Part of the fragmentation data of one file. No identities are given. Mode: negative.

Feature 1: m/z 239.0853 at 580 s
trace [<5%] | 223.028 98.956
minor [5-25%] | 96.960
dominant [>60%] | 239.086

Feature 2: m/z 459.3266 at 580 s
trace [<5%] | 51.037
dominant [>60%] | 459.327

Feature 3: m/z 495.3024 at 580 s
minor [5-25%] | 215.166 279.233 55.046 197.155 229.018 451.417 55.036 63.974 79.958 204.867 378.317 86.039
major [25-60%] | 477.396 297.243
dominant [>60%] | 459.327

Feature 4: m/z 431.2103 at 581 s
trace [<5%] | 345.103 85.878 173.968 353.717 317.912 53.913 84.025 224.280 125.857 71.067 197.844
minor [5-25%] | 282.995 96.960
dominant [>60%] | 431.212

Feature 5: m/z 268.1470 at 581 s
trace [<5%] | 140.932 188.111 229.741 78.980
minor [5-25%] | 98.956 236.096
dominant [>60%] | 268.146

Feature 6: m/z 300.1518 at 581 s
trace [<5%] | 254.256 178.132 141.177 107.016 165.863 107.104
dominant [>60%] | 300.151

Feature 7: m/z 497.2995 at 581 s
minor [5-25%] | 497.305 461.335 165.978 237.077
dominant [>60%] | 459.327

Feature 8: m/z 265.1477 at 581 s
minor [5-25%] | 96.960
dominant [>60%] | 265.148

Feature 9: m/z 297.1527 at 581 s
trace [<5%] | 183.012
dominant [>60%] | 297.153

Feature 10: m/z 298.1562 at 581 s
major [25-60%] | 78.959 185.008 126.956 61.960
dominant [>60%] | 254.257 164.147 202.984

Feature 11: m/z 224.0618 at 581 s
minor [5-25%] | 96.960
dominant [>60%] | 224.062

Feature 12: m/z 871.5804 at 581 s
trace [<5%] | 303.233 794.572
dominant [>60%] | 61.988

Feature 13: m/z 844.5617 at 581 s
trace [<5%] | 168.043 224.069
minor [5-25%] | 508.340 259.243
major [25-60%] | 794.569 283.264
dominant [>60%] | 303.233

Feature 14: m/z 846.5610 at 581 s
trace [<5%] | 51.045 316.980 526.840 88.083 75.956
minor [5-25%] | 303.233 78.959 795.568 283.264 304.236 284.268
major [25-60%] | 61.988 795.649 168.043
dominant [>60%] | 797.652

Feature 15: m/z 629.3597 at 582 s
trace [<5%] | 351.163 564.843 53.008 225.062 576.497 177.977
minor [5-25%] | 96.960 629.359
dominant [>60%] | 224.062

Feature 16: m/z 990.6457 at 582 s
trace [<5%] | 482.513 53.067 180.113 881.719
minor [5-25%] | 96.960
dominant [>60%] | 181.054

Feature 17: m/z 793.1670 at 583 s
minor [5-25%] | 56.920
major [25-60%] | 280.236 436.321 73.095 352.667 157.824
dominant [>60%] | 279.233

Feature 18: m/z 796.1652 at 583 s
trace [<5%] | 712.363 510.343 556.240 560.808 771.318 381.807 260.786 178.035 50.916 499.903
minor [5-25%] | 285.270 260.246 259.243 509.343 508.342
major [25-60%] | 283.264 168.043 284.268 78.959 305.239
dominant [>60%] | 303.233 304.236

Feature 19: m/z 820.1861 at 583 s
trace [<5%] | 163.943 256.908 631.084 420.859 768.558 769.470 661.092 258.884 138.125 255.234 57.041
minor [5-25%] | 329.249 283.264 305.249 279.233
dominant [>60%] | 61.988

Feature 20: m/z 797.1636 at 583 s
trace [<5%] | 285.270 266.184 85.920 735.237 317.021 724.191
minor [5-25%] | 473.306 311.202 304.236 284.268 303.234 485.307 305.240 283.265
dominant [>60%] | 168.043 78.959

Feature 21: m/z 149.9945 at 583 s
trace [<5%] | 97.988
minor [5-25%] | 122.000
major [25-60%] | 106.005
dominant [>60%] | 149.995

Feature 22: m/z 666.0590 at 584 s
trace [<5%] | 74.008 620.067 636.062 359.000 543.036 249.057 57.085 321.756 170.833 209.118 78.019 590.074
dominant [>60%] | 666.059

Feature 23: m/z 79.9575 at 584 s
trace [<5%] | 53.500 64.380 69.215
dominant [>60%] | 79.957

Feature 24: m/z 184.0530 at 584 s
trace [<5%] | 120.054 90.968 95.880 81.029 141.939 177.204 98.108 181.969
major [25-60%] | 98.956
dominant [>60%] | 184.053

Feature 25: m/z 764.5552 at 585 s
trace [<5%] | 74.066 376.128 650.646 349.256
minor [5-25%] | 687.544 714.565 764.555 168.043 303.233 78.959
dominant [>60%] | 61.988

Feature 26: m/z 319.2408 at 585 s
dominant [>60%] | 118.591 199.496 52.578 99.691 135.875 58.875 121.742 137.854 58.111 99.630 140.133 53.627

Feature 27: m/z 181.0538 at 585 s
major [25-60%] | 96.960
dominant [>60%] | 181.054

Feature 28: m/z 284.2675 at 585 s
minor [5-25%] | 52.038 168.142 129.973 61.947
dominant [>60%] | 284.268

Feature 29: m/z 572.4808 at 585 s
dominant [>60%] | 72.095 155.828 195.937 345.887 305.981 113.902

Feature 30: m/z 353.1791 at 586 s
trace [<5%] | 96.960 143.841 140.056 153.829 53.965 94.932
dominant [>60%] | 353.179

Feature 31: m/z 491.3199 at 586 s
trace [<5%] | 194.766 349.773 272.318
minor [5-25%] | 271.228
dominant [>60%] | 491.321

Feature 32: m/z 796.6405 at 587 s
trace [<5%] | 169.047 255.233 285.271 282.253 535.757 746.563 135.090 51.975 643.488 451.022 446.356 55.957
minor [5-25%] | 304.236 303.233 281.249 283.265 284.268 305.241
major [25-60%] | 168.043 78.959
dominant [>60%] | 796.643

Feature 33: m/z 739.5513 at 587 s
minor [5-25%] | 124.967 408.963 570.122 54.036
major [25-60%] | 78.959 687.541
dominant [>60%] | 689.558 168.043

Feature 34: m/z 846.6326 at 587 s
trace [<5%] | 241.013 224.070 260.246 281.248 445.075 173.135 720.915 190.982
minor [5-25%] | 795.648 795.568 284.267
major [25-60%] | 78.959 303.233 61.988 304.236 283.264
dominant [>60%] | 168.043 797.652

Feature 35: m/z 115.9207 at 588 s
trace [<5%] | 99.926
dominant [>60%] | 115.921

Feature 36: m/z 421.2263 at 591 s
dominant [>60%] | 80.965 421.227

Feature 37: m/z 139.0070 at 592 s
dominant [>60%] | 139.007 96.960

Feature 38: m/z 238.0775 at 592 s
minor [5-25%] | 96.960
dominant [>60%] | 238.078

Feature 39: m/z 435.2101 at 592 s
trace [<5%] | 331.976 287.949 401.965 51.009 53.043
dominant [>60%] | 435.211

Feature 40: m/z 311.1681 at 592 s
trace [<5%] | 183.012
dominant [>60%] | 311.169

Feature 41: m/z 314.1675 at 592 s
trace [<5%] | 62.076
dominant [>60%] | 314.167

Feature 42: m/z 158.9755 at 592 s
trace [<5%] | 115.921
minor [5-25%] | 158.976
dominant [>60%] | 100.934

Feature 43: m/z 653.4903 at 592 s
dominant [>60%] | 247.759 98.908 193.122 455.300 100.924

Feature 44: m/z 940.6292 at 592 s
trace [<5%] | 129.145 325.399 210.138 124.070 135.847
minor [5-25%] | 96.960
dominant [>60%] | 181.054

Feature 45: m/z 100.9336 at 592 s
trace [<5%] | 99.926
dominant [>60%] | 100.934

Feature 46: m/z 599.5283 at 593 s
major [25-60%] | 310.165 361.442 579.674 327.362 342.857 108.041 154.944 340.179
dominant [>60%] | 61.988

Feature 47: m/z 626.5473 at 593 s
minor [5-25%] | 108.861 107.983 406.478 616.716 214.185 64.017 111.047 146.982
dominant [>60%] | 61.988

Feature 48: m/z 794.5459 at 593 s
trace [<5%] | 303.233 168.043 480.309
major [25-60%] | 255.233
dominant [>60%] | 281.249 744.554

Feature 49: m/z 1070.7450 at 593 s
dominant [>60%] | 311.169

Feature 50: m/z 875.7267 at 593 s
minor [5-25%] | 61.988 546.945 854.778 228.099 254.976 232.254 175.991
dominant [>60%] | 311.168

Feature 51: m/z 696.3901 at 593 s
minor [5-25%] | 636.331 311.203 415.007 374.692 518.328 246.133 53.973
dominant [>60%] | 696.389

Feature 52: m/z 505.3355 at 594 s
trace [<5%] | 425.720 92.870 471.119 392.266 111.011 75.955 266.730 325.858
minor [5-25%] | 487.415 443.424
dominant [>60%] | 505.336

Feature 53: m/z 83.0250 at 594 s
trace [<5%] | 68.002
dominant [>60%] | 83.025

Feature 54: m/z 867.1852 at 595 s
dominant [>60%] | 685.965 592.208 294.970 807.374 276.798 345.934 488.065 52.993 212.786

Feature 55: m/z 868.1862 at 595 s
major [25-60%] | 223.933 686.141 142.995 71.012
dominant [>60%] | 83.025

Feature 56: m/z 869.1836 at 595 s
minor [5-25%] | 158.846 83.970
major [25-60%] | 302.184 176.025 744.393 379.840 133.883 199.092
dominant [>60%] | 83.025

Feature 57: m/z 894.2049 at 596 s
trace [<5%] | 795.545 60.891
dominant [>60%] | 61.988

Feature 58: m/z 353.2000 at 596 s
trace [<5%] | 96.960
dominant [>60%] | 353.200

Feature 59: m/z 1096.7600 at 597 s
major [25-60%] | 312.172
dominant [>60%] | 311.168

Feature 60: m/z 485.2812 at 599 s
trace [<5%] | 53.921 91.113 66.062 153.968 132.957 104.040
dominant [>60%] | 485.283
